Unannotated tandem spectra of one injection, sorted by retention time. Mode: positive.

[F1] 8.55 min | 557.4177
strong (>30%): 233.1783 276.0411 293.2201 304.1865 309.2710 333.7236 333.9073 342.7647 360.7806 378.8157 465.7661 505.7016 513.6735 554.4165 555.3705
medium (5-30%): 414.3249 446.6920

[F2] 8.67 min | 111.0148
strong (>30%): 88.9693

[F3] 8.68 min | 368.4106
strong (>30%): 201.0186 202.9003 225.1163 294.8874 355.0621 366.1430

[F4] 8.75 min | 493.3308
strong (>30%): 327.2522 328.2514
medium (5-30%): 149.0533 158.9655 190.9036 199.0227 208.9168 237.2057 242.8414 325.8613 329.2551 349.2299 349.2638 350.2437 352.1743 365.1565 397.3233 410.7715 413.3419 451.0013 455.2956 456.9821
weak (<5%): 246.2905 328.0707 361.9431 393.8010 451.8067 491.1834

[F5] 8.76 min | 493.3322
strong (>30%): 327.2518
medium (5-30%): 99.1148 127.1102 328.2515 349.2315 350.2272
weak (<5%): 84.0869 85.1021 149.0797 329.2247 329.2614 343.1983 385.4297 392.1971 398.7865 477.2930 479.3898 482.3398 490.3063

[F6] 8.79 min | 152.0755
strong (>30%): 82.9447 110.0688 124.0832 133.9713
medium (5-30%): 92.9286 118.9634

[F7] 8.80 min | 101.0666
strong (>30%): 101.0698
medium (5-30%): 100.5092 101.0124 101.1031

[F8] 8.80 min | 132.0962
strong (>30%): 86.0958 115.9624 116.9727 119.0224 121.0234
medium (5-30%): 108.8614

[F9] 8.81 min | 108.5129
strong (>30%): 108.0491

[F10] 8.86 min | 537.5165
strong (>30%): 282.2777
medium (5-30%): 254.2532 281.2915 283.2811 299.3041 300.3087
weak (<5%): 97.0975 119.0837 162.9764 184.8861 189.0081 284.2910 348.9036 353.8023

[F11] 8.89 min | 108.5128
strong (>30%): 100.5099

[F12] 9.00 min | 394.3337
strong (>30%): 181.0549 223.8753 225.0674 226.1014 226.9538 277.0802 322.2598 357.3075
medium (5-30%): 159.0749 317.1975

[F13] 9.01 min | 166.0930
strong (>30%): 166.0940
medium (5-30%): 123.0867 124.9094 125.0764 136.1080 148.0839

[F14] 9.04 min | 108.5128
strong (>30%): 108.0815

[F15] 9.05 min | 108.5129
strong (>30%): 91.4992
medium (5-30%): 77.1435

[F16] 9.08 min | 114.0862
strong (>30%): 114.0915
medium (5-30%): 113.0672 114.0366

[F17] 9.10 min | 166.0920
strong (>30%): 124.0855 139.0849 149.0865

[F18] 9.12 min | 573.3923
strong (>30%): 99.0790 117.0885 129.0310 157.1223 175.1322 176.1344 233.1754 241.1261 294.9877 345.2032 357.9935 439.2929 538.9961
medium (5-30%): 81.0292 213.1574 213.9310 281.2455 287.1636 330.1940 407.3002 414.4325 437.1836 484.7484 488.3533
weak (<5%): 327.1960

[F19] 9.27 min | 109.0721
strong (>30%): 109.0750
medium (5-30%): 108.0513
weak (<5%): 109.5178

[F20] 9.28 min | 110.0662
strong (>30%): 78.9307

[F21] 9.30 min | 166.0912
strong (>30%): 120.0785 121.0939 124.0871 149.9558

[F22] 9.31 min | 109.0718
strong (>30%): 109.0746
medium (5-30%): 108.0793

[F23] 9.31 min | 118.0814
strong (>30%): 118.0837
medium (5-30%): 117.0660

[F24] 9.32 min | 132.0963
strong (>30%): 86.0932 132.0999
medium (5-30%): 111.0191 115.9731

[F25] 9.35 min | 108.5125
strong (>30%): 108.0890

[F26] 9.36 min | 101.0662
strong (>30%): 101.0710
medium (5-30%): 100.1119 100.1368
weak (<5%): 101.1037

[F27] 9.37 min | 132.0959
strong (>30%): 86.0951 101.0155 111.0176

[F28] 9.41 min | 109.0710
strong (>30%): 109.0759
medium (5-30%): 108.0758

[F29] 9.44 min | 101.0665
strong (>30%): 101.0715
medium (5-30%): 100.1101

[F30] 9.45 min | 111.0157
strong (>30%): 93.1481 99.5090

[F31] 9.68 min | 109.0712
strong (>30%): 109.0745

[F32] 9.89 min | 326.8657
strong (>30%): 90.9747 158.9634
medium (5-30%): 126.0753 158.9850 160.0068 161.0185 174.8637 184.0520 233.9115 242.1131 261.8978 307.8024
weak (<5%): 128.9471 234.2125

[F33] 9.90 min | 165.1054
strong (>30%): 96.9210 124.0843 125.0827 148.0753

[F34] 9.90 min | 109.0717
strong (>30%): 109.0765
medium (5-30%): 108.0816

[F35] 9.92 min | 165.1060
strong (>30%): 123.0906 124.0866
medium (5-30%): 125.1434

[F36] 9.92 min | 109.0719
strong (>30%): 108.0775 109.0757

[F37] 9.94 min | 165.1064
strong (>30%): 124.0861 125.0818
medium (5-30%): 84.0409 122.0696 148.0937

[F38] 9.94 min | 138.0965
strong (>30%): 137.1045 138.1019
medium (5-30%): 138.0484

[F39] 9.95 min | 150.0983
strong (>30%): 150.1021
medium (5-30%): 82.9421 92.0407 110.0622 110.0787 118.0510 131.0410 133.1059 134.0728
weak (<5%): 106.8956 133.0733 134.0925

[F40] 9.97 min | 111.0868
strong (>30%): 87.0038 88.0036 97.0095 97.0272 98.9595 100.0142 106.0121 109.0172
medium (5-30%): 84.9470 88.0220 92.9482 95.0559 99.0122 99.9529

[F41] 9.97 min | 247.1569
strong (>30%): 109.9556 124.0858 194.8932 205.9356 221.9230 243.9174
medium (5-30%): 122.0849 125.0843 152.8944 160.0684 161.0992 163.9653 171.9852 190.9668 201.9393 203.8884 218.8651 227.9526 228.9598 236.9239
weak (<5%): 135.8687 148.0898 174.8921

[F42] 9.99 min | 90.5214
strong (>30%): 79.0157 88.0216
medium (5-30%): 88.1727 88.5227

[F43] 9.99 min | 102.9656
strong (>30%): 84.9581
medium (5-30%): 79.0151 88.0011 88.0202 91.0259 97.0266 102.9680

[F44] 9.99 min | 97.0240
strong (>30%): 87.0029
medium (5-30%): 79.0172 90.9447 93.0903 97.0254

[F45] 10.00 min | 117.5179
strong (>30%): 76.9314 98.9609 99.9435 100.0231 116.0070

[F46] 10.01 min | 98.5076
strong (>30%): 79.0165 87.0031 88.0228 96.0079
medium (5-30%): 77.0117 77.9971 85.9931 92.9465
weak (<5%): 80.9790 80.9913

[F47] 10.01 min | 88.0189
strong (>30%): 88.0238

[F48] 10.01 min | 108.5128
strong (>30%): 87.0030 96.0079 98.0123
medium (5-30%): 77.9997 89.9594 90.9476 91.9454 94.9480 97.0284 104.9965 106.9695
weak (<5%): 87.0414

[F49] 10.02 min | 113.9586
strong (>30%): 108.9562 113.9618

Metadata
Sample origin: Homo sapiens
Mass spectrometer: maXis
Study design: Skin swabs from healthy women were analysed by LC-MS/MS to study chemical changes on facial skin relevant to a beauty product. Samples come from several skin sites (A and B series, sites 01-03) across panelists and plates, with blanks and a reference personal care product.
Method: C18 reverse phase, ESI positive, maXis
Material: facial skin swab
Clinical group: healthy
Extract: ethanol-water 1:1
Data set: Shiseido skin samples
